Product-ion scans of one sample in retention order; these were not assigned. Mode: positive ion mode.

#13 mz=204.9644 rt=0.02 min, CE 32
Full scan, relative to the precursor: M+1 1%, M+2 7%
m/z	norm. int. (%)
84.9601	21
111.0423	9
112.1130	10
113.1161	17
129.1390	13
130.1424	24
149.0243	34
158.9980	10
172.9865	19
174.9564	46
175.0000	8
178.9487	15
186.9298	35
187.0016	25
190.9962	100
192.9651	84

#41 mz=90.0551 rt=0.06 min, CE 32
m/z	norm. int. (%)
70.0651	5
71.9294	4
72.0809	100
72.9373	23

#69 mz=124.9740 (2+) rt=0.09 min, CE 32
m/z	norm. int. (%)
69.0331	23
69.0710	10
78.9972	16
79.0174	12
79.0539	22
80.0491	26
81.0700	11
82.0647	28
83.0598	10
84.0441	11
88.9319	11
88.9526	34
89.9399	31
92.9009	21
97.0074	34
97.0281	53
97.0399	23
97.0640	18
97.0765	12
98.0596	14
106.9423	12
107.0604	24
107.0858	10
107.9504	22
108.0443	29
111.0236	79
115.9701	23
124.9743	100
128.9861	17
133.7556	10
133.9789	41

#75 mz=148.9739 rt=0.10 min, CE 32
m/z	norm. int. (%)
51.9382	3
55.9347	39
65.0385	9
71.9290	15
72.9369	15
73.9447	5
78.9969	11
84.9598	67
90.9478	10
93.0124	12
97.0071	13
105.9349	100
106.9920	39
111.0233	63
117.9338	5
121.0277	86
121.0630	22
123.9457	38
125.0030	35
139.0177	14

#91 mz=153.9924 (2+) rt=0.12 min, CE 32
m/z	norm. int. (%)
55.9347	19
71.9292	3
72.9373	6
73.9449	2
89.9401	7
90.9478	14
97.0646	2
98.0682	2
102.9481	4
105.9349	7
107.9505	25
108.9586	3
117.9347	24
118.9428	3
123.9454	2
125.9613	15
135.9455	100

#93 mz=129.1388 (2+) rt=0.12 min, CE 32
m/z	norm. int. (%)
53.9397	4
55.0549	6
56.0501	4
57.0341	5
58.0293	8
58.0656	12
59.0496	3
68.9973	6
69.0701	3
70.0657	4
83.0490	5
83.0691	5
83.0856	3
83.9414	3
84.0445	100
84.0808	46
84.9435	5
84.9602	9
85.0651	4
96.9389	7
100.9393	5
101.0594	6
101.1076	9
102.0539	3
111.0435	6
112.1121	44
114.9482	4
114.9707	4
119.9642	3
129.1384	35
132.9582	5
132.9794	6
133.9415	5
147.9576	12
148.7911	3
152.9808	4

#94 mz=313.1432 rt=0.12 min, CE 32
m/z	norm. int. (%)
91.0540	98
149.0234	55
202.9035	14
281.0493	23
296.1248	13
299.0608	100

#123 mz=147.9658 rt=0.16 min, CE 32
m/z	norm. int. (%)
53.9393	26
70.9418	11
84.9597	23
100.9315	9
101.8940	10
102.0909	16
103.9394	100
106.9618	9
111.0226	16
121.0273	18
121.9500	35
125.0020	13
129.9467	16
130.0285	32
130.0865	17
133.9408	14

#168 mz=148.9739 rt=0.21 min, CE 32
m/z	norm. int. (%)
54.0758	4
55.9347	37
65.0387	11
71.9292	17
72.9371	12
78.9971	10
84.9597	60
89.9401	7
90.9471	8
93.0125	13
93.0331	7
97.0076	11
102.9697	8
105.9350	100
106.9921	39
111.0234	59
121.0078	11
121.0277	89
121.0624	23
123.9456	31
125.0032	33
135.0574	4
139.0180	14

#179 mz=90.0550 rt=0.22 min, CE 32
m/z	norm. int. (%)
70.0653	5
71.9292	4
72.0809	100
72.9372	23

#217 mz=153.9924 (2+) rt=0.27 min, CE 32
m/z	norm. int. (%)
55.9347	20
71.9295	5
72.9370	9
89.9400	9
90.9479	20
97.0642	3
98.0681	3
102.9473	8
105.9350	8
107.9506	26
108.9584	3
117.9345	24
118.9423	5
123.9450	2
125.9611	16
135.9454	100
136.1202	3
136.9546	2

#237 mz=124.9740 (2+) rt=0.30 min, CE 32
m/z	norm. int. (%)
69.0336	14
69.0450	14
79.0551	23
80.0491	17
81.0701	15
82.0652	37
83.0603	14
84.0452	21
88.9530	33
89.9400	19
92.8999	17
96.9425	11
97.0082	30
97.0286	66
97.0402	30
97.0647	17
97.0771	20
107.0613	17
107.9498	19
108.0446	39
111.0236	78
112.2209	11
115.9686	16
124.9745	100
128.9877	20
133.9789	51
141.0365	11

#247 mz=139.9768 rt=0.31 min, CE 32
m/z	norm. int. (%)
74.0965	100
82.0648	2
94.0645	5
95.0245	3
96.0785	24
112.0760	3
114.0889	16
116.9655	4
122.0601	3
130.9819	10

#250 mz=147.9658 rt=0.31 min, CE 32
m/z	norm. int. (%)
53.9394	33
69.9335	23
84.9594	40
88.9525	14
90.9475	15
102.0908	24
103.9392	100
111.0232	28
120.0570	18
121.0286	26
121.9504	31
129.9464	17
130.0286	51
130.0858	22

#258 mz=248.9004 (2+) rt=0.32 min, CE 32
m/z	norm. int. (%)
50.3919	10
63.5704	10
78.1470	10
84.9599	52
97.3110	10
156.8915	15
174.9007	90
190.9497	17
192.9108	56
202.8971	16
208.9607	25
220.9096	18
234.9503	100
248.9027	79
266.9142	22

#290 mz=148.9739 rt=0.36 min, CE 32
m/z	norm. int. (%)
55.9348	24
65.0389	7
71.9296	15
72.9378	12
78.9967	17
84.9599	52
90.9470	9
93.0126	15
93.0331	7
97.0074	16
105.9350	100
106.9920	46
111.0235	64
121.0079	14
121.0276	98
121.0643	23
123.9459	28
125.0028	40
139.0179	14

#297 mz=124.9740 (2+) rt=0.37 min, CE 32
m/z	norm. int. (%)
50.4981	9
52.2514	9
55.0180	10
56.0495	10
69.0336	20
69.0449	12
78.9973	15
79.0542	28
80.0494	28
82.0650	40
83.0599	21
88.9525	43
89.9393	10
92.9002	21
93.0127	12
97.0072	27
97.0280	55
97.0401	26
97.0643	16
97.0766	19
106.9416	13
106.9625	14
107.0620	23
107.0853	21
107.9508	14
108.0446	40
111.0236	96
115.9680	15
124.9742	100
133.9793	34

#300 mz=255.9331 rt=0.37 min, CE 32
m/z	norm. int. (%)
183.9119	100
196.9220	24
201.9242	34
212.9391	18
213.9245	21
223.9068	19
237.9171	16
241.9186	42
255.9307	19

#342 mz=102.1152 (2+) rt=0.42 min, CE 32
m/z	norm. int. (%)
57.0576	21
58.0654	40
70.0653	3
70.8493	2
71.0731	100
71.5747	10
72.0809	50
73.0844	2
84.0809	17
85.0887	39
85.5902	4
112.1123	38
113.1147	3
113.9559	2
125.7261	2
129.1384	5

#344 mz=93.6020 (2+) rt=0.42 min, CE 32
m/z	norm. int. (%)
55.0551	2
56.0499	2
57.0576	42
58.0655	18
70.0653	8
71.0731	100
71.5749	8
72.0809	28
84.0808	19
85.0887	14
112.1121	41
113.1155	3

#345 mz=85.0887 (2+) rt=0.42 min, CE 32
m/z	norm. int. (%)
55.0546	11
56.0496	11
57.0576	60
57.5595	2
58.0654	7
70.0652	44
71.0731	100
71.5749	7
71.9522	4
72.0809	6
85.0879	5
98.0967	2
112.1121	41
113.1153	3

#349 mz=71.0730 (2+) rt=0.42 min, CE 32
m/z	norm. int. (%)
55.0546	100
56.0498	52
57.0577	78
58.0653	24
67.0544	10
68.0494	9
71.0736	19
73.8223	3
82.0654	17
83.0857	5
84.0809	87
85.0846	5
98.0956	3
112.1119	33

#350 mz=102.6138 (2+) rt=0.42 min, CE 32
m/z	norm. int. (%)
57.0575	22
57.5598	2
58.0654	36
59.0689	2
70.0654	4
71.0731	100
71.5750	10
72.0809	49
73.0847	2
84.0810	18
84.9599	3
85.0888	43
85.5908	5
112.1123	39
113.1160	4
129.1388	6

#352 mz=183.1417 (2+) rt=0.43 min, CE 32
m/z	norm. int. (%)
58.0654	44
61.0287	9
69.0338	24
70.0655	12
72.0812	18
84.0809	46
85.0289	13
85.0883	9
86.0602	10
86.0967	8
97.0292	29
98.0965	76
99.0442	9
103.0394	7
103.1230	33
110.0607	9
110.0965	8
112.1122	100
115.1230	8
126.6069	24
127.0397	15
127.1244	10
129.1389	66
132.6083	13
135.1214	8
140.0712	9
147.6134	17
148.1134	7
155.1549	15
156.6161	21
158.0825	23
165.1313	7
172.1810	10
174.1382	8
176.0921	32
203.2233	11

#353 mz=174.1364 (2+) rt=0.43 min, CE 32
m/z	norm. int. (%)
58.0654	37
69.0337	21
70.0654	11
72.0811	22
81.0338	9
81.9448	5
84.0811	46
85.0286	11
85.0880	6
86.0601	9
86.0970	12
97.0280	20
98.0964	81
103.1230	21
105.6023	9
110.0594	7
110.0974	7
111.6022	6
112.1121	100
115.1228	6
126.6077	10
127.0392	10
127.1240	8
127.9567	7
129.1389	46
132.6067	9
135.0965	6
140.0704	8
145.9647	7
155.1544	11
156.6184	14
158.0821	20
160.0152	11
160.9841	8
176.0922	37
221.1506	7

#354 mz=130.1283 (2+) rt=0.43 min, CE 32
m/z	norm. int. (%)
58.0654	15
59.0686	3
70.0653	7
71.0732	13
72.0809	18
73.0845	9
74.0599	3
84.0444	9
84.0809	25
84.9596	10
85.0866	13
86.0602	6
88.0758	10
98.0966	13
112.1121	27
112.6087	3
113.1158	100
114.0917	5

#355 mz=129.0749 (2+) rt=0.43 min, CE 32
m/z	norm. int. (%)
58.0654	6
72.0809	16
84.0809	16
112.1122	100

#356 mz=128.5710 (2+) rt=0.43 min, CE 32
m/z	norm. int. (%)
58.0653	6
72.0809	16
84.0808	16
112.1122	100

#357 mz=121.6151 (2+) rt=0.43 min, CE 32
m/z	norm. int. (%)
55.9347	9
57.0578	12
58.0656	7
58.9432	7
70.0654	17
71.0731	51
71.9303	3
72.0808	11
72.9372	3
78.0807	6
78.9972	11
79.0547	7
84.0810	35
84.9599	100
85.0885	12
86.0602	15
88.0758	9
91.0547	5
91.9402	4
92.9486	4
93.0130	11
93.0702	13
97.0080	10
98.0964	19
102.9695	4
103.0539	4
105.9363	5
110.0972	5
111.0235	30
112.1122	38
112.6103	4
114.0914	5

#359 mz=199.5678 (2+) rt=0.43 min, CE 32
m/z	norm. int. (%)
63.8680	11
69.0696	12
70.0653	17
72.9369	13
74.0965	100
83.0867	18
84.0439	10
84.0808	31
86.0968	17
100.0759	39
106.0412	18
107.0433	23
114.0520	25
115.1220	13
127.5619	14
128.5711	92
130.9822	18
142.1332	11
144.9972	24
145.9970	12
158.9774	30
159.0129	26
168.9736	26
179.3837	11
183.9122	76
184.9697	76
187.0158	37
201.9226	29

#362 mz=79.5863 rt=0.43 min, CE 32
m/z	norm. int. (%)
53.0388	2
55.0546	13
56.0498	13
57.0576	100
57.5594	6
58.0654	25
70.0653	27
71.0735	8
72.0809	20

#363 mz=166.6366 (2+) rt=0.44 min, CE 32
m/z	norm. int. (%)
58.0654	34
70.0653	10
71.0732	12
72.0811	25
84.0446	70
84.0809	49
84.9599	57
85.0887	45
86.0602	74
92.5940	13
93.6019	15
98.0604	20
98.0963	17
103.9397	11
106.9639	8
110.0965	22
111.0241	7
112.1122	96
115.1232	21
120.0819	20
121.0079	8
121.0821	10
124.0755	13
126.0917	11
126.6080	9
129.1389	64
130.0502	31
139.0187	9
146.1661	7
149.6102	100
150.1123	14
158.1240	9
158.6167	8
184.1797	9
187.1086	21
258.1801	10

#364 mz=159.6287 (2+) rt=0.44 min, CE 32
m/z	norm. int. (%)
58.0654	17
70.0289	68
70.0652	6
72.0808	37
74.0237	14
80.9450	31
84.0807	18
85.0892	8
86.0961	7
88.0397	8
93.6017	6
94.9610	6
98.0966	21
98.9555	17
102.9484	9
112.1122	72
112.9713	19
116.9664	47
126.1277	7
126.9876	7
129.1387	77
130.9820	100
131.9532	9
131.9817	8
138.0553	6
141.0010	8
144.9610	7
144.9975	60
145.9684	11
145.9981	7
146.0811	15
154.9824	7
156.9975	25
177.9561	8
186.1965	7
203.2227	20

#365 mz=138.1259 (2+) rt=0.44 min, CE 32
m/z	norm. int. (%)
58.0654	51
70.0653	17
71.0730	10
72.0807	36
76.7398	7
78.0807	16
83.0492	13
84.0810	42
85.0883	14
86.0968	11
91.9404	19
92.9486	21
93.0698	18
95.0490	46
95.0855	24
95.9319	8
96.0441	13
97.0652	9
97.6373	7
98.0964	100
99.6014	14
103.1233	19
106.6103	9
110.0598	27
111.0431	9
112.1123	87
120.9445	7
121.0282	62
121.0641	9
121.1016	17
128.9874	10
129.1394	9
130.0873	22
133.7179	8
155.1544	41
172.0167	7

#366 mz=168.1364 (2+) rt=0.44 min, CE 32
m/z	norm. int. (%)
55.9347	11
58.0654	4
71.9295	12
72.9373	15
73.9449	4
84.0809	6
89.9400	14
90.9479	11
98.0965	9
103.1226	3
105.9349	100
106.9421	3
107.9511	7
112.1122	12
117.9347	15
118.9421	3
123.9455	29
125.9608	4
126.0547	2
128.0701	3
129.1383	4
130.9424	2
131.9504	7
135.9453	9
146.0817	10
149.9612	78
150.9657	2

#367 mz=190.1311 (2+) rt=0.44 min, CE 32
m/z	norm. int. (%)
50.8443	10
55.9351	13
58.0655	33
70.0652	11
72.0810	22
72.9369	11
81.0336	12
84.0806	58
85.0882	12
86.0960	15
90.9480	13
98.0967	100
99.0076	10
103.1230	52
112.1124	64
115.1242	12
118.0657	13
126.0556	12
127.1236	13
129.1392	28
143.9731	11
144.0665	27
144.1031	17
144.9589	13
155.1554	27
162.9686	14
163.6081	25
172.0610	89
172.1225	13
172.1820	17
172.6136	29
175.9619	20

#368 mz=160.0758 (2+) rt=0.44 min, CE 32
m/z	norm. int. (%)
58.0653	18
70.0289	100
70.0650	6
72.0809	67
74.0240	22
84.0807	20
84.9376	4
84.9598	23
85.0888	17
86.0961	7
88.0392	11
89.1072	6
93.6019	5
98.0963	7
102.9484	16
112.1122	85
113.1154	8
114.9487	5
117.9657	7
118.0657	11
126.1274	12
129.1388	99
130.1418	9
131.9820	17
132.0805	8
132.9583	8
138.0549	5
145.9976	13
146.9932	7
156.0669	6
160.0757	73
173.0923	5
177.9561	13
186.1970	8
187.0180	7
203.2231	27

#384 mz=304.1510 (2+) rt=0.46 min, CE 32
m/z	norm. int. (%)
83.0606	4
84.0445	11
84.0809	50
85.0653	4
85.0850	4
102.0549	15
110.0715	100
127.1247	6
129.1026	39
130.0510	7
148.0609	17
152.5795	11
155.0948	5
167.0929	17
178.0624	7
195.0874	41
230.6246	47
231.1237	12
239.6295	13
245.1153	6
256.1325	8
258.1448	24
259.1344	4
266.1622	6
268.1392	6
276.1550	41
288.1472	5
295.1469	11
295.6400	9
304.1555	100
314.1352	28
315.1408	5
323.1883	4
332.1497	6
470.2412	5
478.2502	4

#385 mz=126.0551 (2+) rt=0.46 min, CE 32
m/z	norm. int. (%)
58.0652	2
64.9366	8
70.0653	4
80.0497	11
80.9315	55
81.0333	3
81.0440	2
81.9631	2
82.0650	2
82.9471	93
84.0445	9
84.0807	13
98.0600	4
98.9420	100
99.0440	2
108.0445	24
108.9258	8
109.0281	4
113.0190	2
116.9522	6
117.0400	3
126.0536	14
130.9812	2
144.9477	23

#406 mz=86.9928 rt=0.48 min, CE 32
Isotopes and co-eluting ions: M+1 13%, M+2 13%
m/z	norm. int. (%)
68.9823	100
86.9929	29

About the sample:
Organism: Homo sapiens
Acquired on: Thermo Q Exactive HF-X Orbitrap
Run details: clinical group: normal semen quality; material: seminal plasma; birth outcome: Live birth; seminal quality: NSQ; chromatography: Reversed phase; Acquity UPLC HSS T3 C18 (100 x 2.1mm, 1.8um)
Title: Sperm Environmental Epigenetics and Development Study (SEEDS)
